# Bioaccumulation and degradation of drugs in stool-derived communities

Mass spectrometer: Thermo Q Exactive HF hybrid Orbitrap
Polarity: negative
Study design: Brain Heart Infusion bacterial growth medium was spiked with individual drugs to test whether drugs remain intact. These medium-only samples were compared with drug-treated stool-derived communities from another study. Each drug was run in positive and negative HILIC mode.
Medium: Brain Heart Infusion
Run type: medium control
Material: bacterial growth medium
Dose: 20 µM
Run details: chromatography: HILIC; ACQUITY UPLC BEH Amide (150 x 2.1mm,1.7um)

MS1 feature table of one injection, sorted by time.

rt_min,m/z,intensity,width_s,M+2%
1.62,61.987,1.0e6,11,-
1.62,393.134,7.8e5,3,-
1.62,236.056,6.9e5,7,-
1.62,239.077,6.4e5,3,-
1.62,129.019,6.3e5,8,-
1.62,362.149,6.1e5,5,-
1.62,268.105,5.6e5,5,-
1.62,222.063,4.8e5,5,-
1.62,191.001,4.2e5,5,-
1.62,389.168,3.8e5,4,-
1.62,478.186,3.2e5,4,-
1.62,446.215,3.0e5,3,-
1.62,253.093,2.9e5,3,-
1.62,187.022,2.3e5,6,-
1.62,246.067,2.0e5,2,-
1.62,174.022,2.0e5,5,-
1.62,364.146,1.9e5,5,-
1.62,80.964,1.9e5,7,-
1.62,460.230,1.9e5,11,-
1.62,653.352,1.7e5,3,-
1.62,522.176,1.6e5,3,-
1.62,382.048,1.5e5,5,-
1.62,247.063,8.9e5,3,-
1.62,177.022,8.7e5,10,-
1.62,254.089,8.5e5,4,-
1.62,218.960,5.9e5,5,-
1.62,440.166,4.1e5,7,-
1.62,197.042,3.8e5,4,-
1.62,128.071,3.8e5,7,-
1.62,233.028,3.6e5,5,-
1.62,279.093,3.3e5,10,-
1.62,172.020,2.2e5,4,-
1.62,134.484,1.9e5,5,-
1.62,133.611,1.9e5,2,-
1.62,383.144,1.8e5,4,-
1.62,155.011,1.6e5,3,-
1.62,402.188,1.6e5,4,-
1.62,242.176,1.6e5,7,-
1.62,306.120,1.5e5,9,-
1.62,111.008,1.4e5,8,-
1.63,172.061,1.2e6,7,-
1.63,277.096,1.2e6,8,-
1.63,160.061,9.2e5,7,-
1.63,188.056,7.8e5,12,-
1.63,101.024,7.6e5,4,-
1.63,414.188,5.0e5,4,-
1.63,372.160,4.2e5,5,-
1.63,376.174,4.0e5,4,-
1.63,119.040,3.0e5,3,-
1.63,341.044,2.3e5,5,-
1.63,614.287,2.3e5,3,-
1.63,263.104,2.1e5,5,-
1.63,457.231,2.1e5,8,-
1.63,171.066,1.3e5,6,-
1.63,249.037,1.3e5,3,-
1.64,60.279,6.0e5,5,-
1.64,242.117,4.9e5,5,-
1.64,180.052,4.7e5,5,-
1.64,181.017,3.2e5,11,-
1.64,313.131,2.2e5,5,-
1.64,527.182,2.0e5,4,-
1.64,120.814,1.4e5,4,-
1.64,170.023,4.8e5,5,-
1.64,505.229,4.2e5,5,-
1.64,374.172,3.0e5,5,-
1.64,107.035,3.0e5,5,-
1.64,403.172,2.0e5,9,-
1.64,128.959,1.7e5,18,-
1.64,371.091,1.4e5,3,-
1.65,60.280,6.3e5,5,-
1.65,387.050,3.1e5,5,-
1.65,309.107,2.9e5,7,-
1.65,139.006,1.6e5,6,-
1.65,313.032,1.5e5,11,-
1.66,197.129,1.2e6,6,-
1.66,469.231,6.2e5,5,-
1.66,285.055,4.3e5,4,-
1.66,616.299,2.5e5,3,-
1.66,339.096,2.2e5,6,-
1.66,120.811,1.8e5,4,-
1.66,349.013,1.6e5,7,-
1.66,281.026,1.6e5,11,-
1.66,536.309,1.6e5,5,-
1.66,135.054,1.3e5,4,-
1.67,116.034,1.5e6,3,-
1.67,111.019,1.1e6,2,-
1.67,140.035,5.0e5,6,-
1.67,167.056,3.3e5,4,-
1.67,224.005,2.3e5,6,-
1.67,395.077,2.1e5,3,-
1.67,358.162,1.8e5,3,-
1.67,495.118,8.9e5,3,-
1.67,416.131,5.2e5,5,-
1.67,570.242,3.4e5,4,-
1.67,299.034,3.0e5,5,-
1.67,273.109,2.8e5,11,-
1.67,237.007,2.7e5,4,-
1.67,472.104,1.9e5,5,-
1.67,190.018,1.8e5,6,-
1.67,460.121,1.7e5,2,-
